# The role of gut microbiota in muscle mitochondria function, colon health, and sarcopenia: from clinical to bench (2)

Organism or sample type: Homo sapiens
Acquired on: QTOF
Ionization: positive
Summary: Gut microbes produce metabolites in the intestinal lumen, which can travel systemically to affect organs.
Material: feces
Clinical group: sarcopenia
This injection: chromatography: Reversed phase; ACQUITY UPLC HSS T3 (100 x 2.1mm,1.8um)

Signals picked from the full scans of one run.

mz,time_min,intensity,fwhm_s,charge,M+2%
139.1,3.51,6.9e2,7,-,-
191.1,3.51,5.9e2,5,-,-
260.2,3.51,4.1e2,2,-,-
541.3,3.51,2.2e3,3,1,-
283.1,3.51,6.2e2,10,-,-
287.2,3.51,5.2e2,3,-,-
229.1,3.51,3.8e2,4,-,-
158.0,3.51,3.0e2,9,-,-
155.1,3.51,2.9e2,6,-,-
191.1,3.52,1.0e3,3,-,-
160.0,3.52,7.7e2,4,-,-
170.1,3.52,5.9e2,3,-,-
202.2,3.52,5.9e2,3,-,-
503.3,3.52,5.2e2,2,-,-
187.2,3.52,4.9e2,8,-,-
534.3,3.52,4.2e2,2,-,-
312.2,3.52,3.8e2,3,-,-
245.2,3.52,3.7e2,2,-,-
72.0,3.52,3.4e2,4,-,-
209.1,3.53,1.7e3,4,-,-
227.1,3.53,1.6e3,5,-,-
121.1,3.53,1.5e3,3,-,-
163.1,3.53,5.9e2,3,-,-
210.1,3.53,5.7e2,4,-,-
277.2,3.53,4.1e2,3,-,-
320.2,3.53,3.5e2,2,-,-
213.1,3.53,2.8e2,6,-,-
404.2,3.54,1.6e3,4,1,-
225.1,3.54,1.4e3,4,-,-
181.1,3.54,8.5e2,5,-,-
223.1,3.54,4.5e2,36,-,-
258.2,3.54,4.3e2,3,-,-
311.1,3.54,4.3e2,9,-,-
458.2,3.54,3.6e2,3,-,-
141.1,3.54,3.5e2,7,-,-
353.2,3.54,3.1e2,2,-,-
131.9,3.54,2.7e2,3,-,-
627.3,3.55,1.1e3,3,-,-
167.1,3.55,1.0e3,32,-,-
239.1,3.55,1.0e3,5,-,-
251.1,3.55,6.7e2,23,-,-
387.2,3.55,5.9e2,12,-,-
149.1,3.55,3.7e2,5,-,-
107.1,3.55,3.3e2,6,-,-
147.0,3.55,3.1e2,6,-,-
100.1,3.55,3.0e2,2,-,-
361.2,3.56,7.7e2,8,-,-
153.1,3.56,5.5e2,4,-,-
79.1,3.56,4.3e2,16,-,-
127.1,3.56,4.0e2,2,-,-
493.2,3.56,3.1e2,2,-,-
195.1,3.56,3.0e2,9,-,-
444.2,3.56,2.7e2,4,-,-
345.1,3.56,1.2e3,3,-,-
253.1,3.56,7.8e2,4,-,-
243.1,3.56,5.4e2,7,-,-
231.1,3.56,4.8e2,2,-,-
181.1,3.56,4.1e2,11,-,-
107.1,3.56,3.9e2,7,-,-
151.1,3.56,3.8e2,10,-,-
169.1,3.56,3.2e2,8,-,-
123.1,3.57,6.3e2,4,-,-
193.1,3.57,5.9e2,6,-,-
124.1,3.57,4.9e2,3,-,-
127.1,3.57,4.5e2,7,-,-
280.1,3.57,3.8e2,3,-,-
377.2,3.57,3.4e2,5,-,-
339.1,3.57,2.5e2,4,-,-
625.3,3.58,1.0e3,4,-,-
361.2,3.58,7.6e2,5,-,-
199.0,3.58,6.2e2,4,-,-
205.1,3.58,4.2e2,3,-,-
355.2,3.58,3.7e2,5,-,-
213.1,3.58,3.6e2,5,-,-
285.1,3.58,3.4e2,5,-,-
263.1,3.58,3.4e2,3,-,-
81.1,3.59,6.2e2,6,-,-
95.1,3.59,5.8e2,30,-,-
95.0,3.59,5.7e2,33,-,-
282.1,3.59,3.2e2,2,-,-
353.2,3.59,3.1e2,3,-,-
130.1,3.60,5.1e2,35,-,-
305.2,3.60,4.8e2,3,-,-
560.3,3.60,4.0e2,2,-,-
91.1,3.60,3.8e2,7,-,-
255.1,3.60,3.6e2,4,-,-
322.2,3.60,1.7e3,4,-,-
262.2,3.60,6.1e2,3,-,-
175.0,3.60,4.7e2,30,-,-
123.1,3.60,4.0e2,4,-,-
299.2,3.60,3.3e2,2,-,-
366.2,3.60,3.3e2,3,-,-
257.1,3.60,2.7e2,5,-,-
270.1,3.61,1.6e3,4,-,-
208.1,3.61,7.5e2,4,-,-
221.1,3.61,7.0e2,37,-,-
453.3,3.61,5.8e2,2,-,-
248.2,3.61,4.8e2,4,-,-
475.3,3.61,3.8e2,2,-,-
113.1,3.62,5.7e2,41,-,-
